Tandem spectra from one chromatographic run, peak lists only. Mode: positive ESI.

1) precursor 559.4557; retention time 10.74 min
mass/charge	74.0970	235.1789	278.1841	303.3174	303.3548	499.4236	524.2749	559.4543
norm. int.	0.09	0.23	1.00	0.09	0.05	0.16	0.03	0.74

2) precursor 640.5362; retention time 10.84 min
mass/charge	57.0706	74.0971	217.2140	217.2399
norm. int.	0.10	1.00	0.04	0.14

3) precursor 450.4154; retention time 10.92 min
mass/charge	57.0705	74.0970
norm. int.	0.11	1.00

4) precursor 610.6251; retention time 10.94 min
mass/charge	57.0705	74.0971	281.2952	282.2434	282.2791	299.3043	303.3371	375.3767	537.5358
norm. int.	0.08	0.46	0.28	0.05	1.00	0.22	0.05	0.03	0.08

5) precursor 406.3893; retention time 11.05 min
mass/charge	57.0705	74.0970	303.3302	350.6834	393.8527
norm. int.	0.10	1.00	0.11	0.04	0.04

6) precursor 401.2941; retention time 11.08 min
mass/charge	74.0971	183.1625	303.3419	382.8263
norm. int.	1.00	0.11	0.07	0.03

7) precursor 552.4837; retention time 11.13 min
mass/charge	57.0707	69.9301	74.0971	94.1229	181.7857
norm. int.	0.11	0.03	1.00	0.04	0.04

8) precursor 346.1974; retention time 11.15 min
mass/charge	57.0707	74.0970	75.9448	216.9286	228.8033	260.9434	303.3300
norm. int.	0.09	1.00	0.06	0.70	0.07	0.06	0.15

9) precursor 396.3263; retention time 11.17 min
mass/charge	66.0742	74.0969	108.1474	325.2391	396.3267
norm. int.	0.06	0.12	0.06	0.12	1.00

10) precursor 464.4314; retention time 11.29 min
mass/charge	57.0705	74.0970	182.1536	183.1568	187.0828	217.2371	276.1667	301.2957	303.3063	303.3421	402.7910	437.3184
norm. int.	0.11	1.00	0.15	0.06	0.03	0.36	0.04	0.04	0.04	0.07	0.04	0.04

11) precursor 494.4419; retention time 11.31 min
mass/charge	57.0706	74.0970	157.8632	303.3262
norm. int.	0.07	1.00	0.03	0.05

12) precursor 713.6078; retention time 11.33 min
mass/charge	74.0970	182.1540	196.1697	199.1806	224.8631	342.2210	359.2465	446.3996	463.4253
norm. int.	0.15	1.00	0.04	0.44	0.05	0.04	0.09	0.06	0.06

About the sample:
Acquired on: Q Exactive
Run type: blank
Method: LC-MS/MS positive mode, Q Exactive
Data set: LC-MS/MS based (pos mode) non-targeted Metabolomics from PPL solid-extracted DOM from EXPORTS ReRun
